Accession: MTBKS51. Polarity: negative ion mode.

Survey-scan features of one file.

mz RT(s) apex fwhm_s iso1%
523.351 1007 4.7e1 3 -
681.522 1007 4.1e1 8 -
979.696 1007 3.3e1 4 -
135.897 1007 2.8e1 9 -
995.749 1007 2.3e1 9 -
869.661 1007 2.1e1 3 -
922.649 1007 1.8e1 5 -
1035.773 1008 7.0e1 6 -
859.623 1008 4.5e1 7 -
1092.799 1008 3.1e1 7 -
882.652 1008 2.4e1 7 -
713.182 1008 2.1e1 4 -
696.498 1008 2.0e1 4 -
438.338 1008 2.6e1 5 -
1147.865 1008 2.2e1 5 -
925.225 1008 2.2e1 4 -
1099.791 1008 1.8e1 4 -
693.528 1009 5.0e1 6 -
775.612 1009 3.2e1 7 -
542.417 1009 2.5e1 9 -
1148.821 1009 2.0e1 4 -
574.427 1009 4.7e1 6 -
845.604 1010 6.1e1 11 -
1036.774 1010 5.7e1 5 -
900.661 1010 5.1e1 4 -
200.857 1010 4.8e1 7 -
817.590 1010 4.8e1 5 -
790.549 1010 3.8e1 12 -
1121.812 1010 3.8e1 6 -
805.625 1010 3.7e1 7 -
496.321 1010 3.7e1 11 -
928.688 1010 3.2e1 8 -
1022.713 1010 3.2e1 4 -
818.612 1010 3.1e1 4 -
1009.765 1010 2.7e1 6 -
977.695 1010 6.3e1 12 -
479.334 1010 6.2e1 10 -
886.682 1010 6.0e1 9 -
904.688 1010 5.6e1 8 -
925.696 1010 5.5e1 8 -
874.664 1010 5.3e1 7 -
859.641 1010 5.0e1 7 -
805.606 1010 4.8e1 5 -
846.620 1010 4.2e1 4 -
219.845 1010 3.4e1 8 -
761.618 1010 3.1e1 11 -
395.263 1010 2.8e1 6 -
1052.763 1010 1.9e1 4 -
973.703 1010 1.7e1 3 -
829.610 1011 7.0e1 13 -
1049.743 1011 5.4e1 5 -
1021.722 1011 4.8e1 8 -
496.332 1011 4.4e1 4 -
542.428 1011 3.8e1 5 -
1034.743 1011 3.1e1 5 -
612.427 1011 3.0e1 5 -
965.675 1011 2.7e1 11 -
682.508 1011 2.7e1 4 -
1106.798 1011 2.5e1 5 -
264.167 1011 2.1e1 5 -
960.697 1011 2.0e1 5 -
936.682 1011 1.5e1 4 -
1141.810 1011 1.4e1 4 -
700.510 1011 5.9e1 9 -
568.439 1011 4.4e1 5 -
144.924 1011 3.6e1 7 -
1097.760 1011 3.3e1 6 -
245.156 1011 2.6e1 5 -
1137.787 1011 2.0e1 5 -
1036.764 1012 6.4e1 5 -
993.742 1012 4.8e1 4 -
872.658 1012 4.6e1 7 -
725.536 1012 4.4e1 6 -
978.705 1012 4.1e1 11 80
1075.769 1012 3.0e1 5 -
898.658 1012 2.9e1 12 -
543.421 1012 2.6e1 2 -
1067.790 1012 2.4e1 5 -
466.341 1012 6.9e1 8 -
1079.799 1012 6.9e1 3 -
797.586 1012 4.1e1 4 -
1091.784 1012 3.9e1 2 -
609.450 1012 3.1e1 6 -
1008.750 1012 2.8e1 3 -
884.681 1012 2.8e1 6 -
1134.819 1012 2.2e1 5 -
925.675 1013 5.5e1 5 -
900.679 1013 5.5e1 3 -
845.612 1013 5.2e1 8 -
527.438 1013 4.9e1 6 -
482.342 1013 4.8e1 6 -
714.509 1013 4.5e1 4 -
1119.809 1013 3.7e1 5 -
793.627 1013 2.2e1 4 -
1087.761 1013 1.6e1 5 -
1033.757 1013 4.6e1 6 -
1050.775 1013 3.8e1 8 -
905.667 1013 3.6e1 3 -
753.591 1013 2.7e1 4 -
830.618 1014 3.5e1 8 -
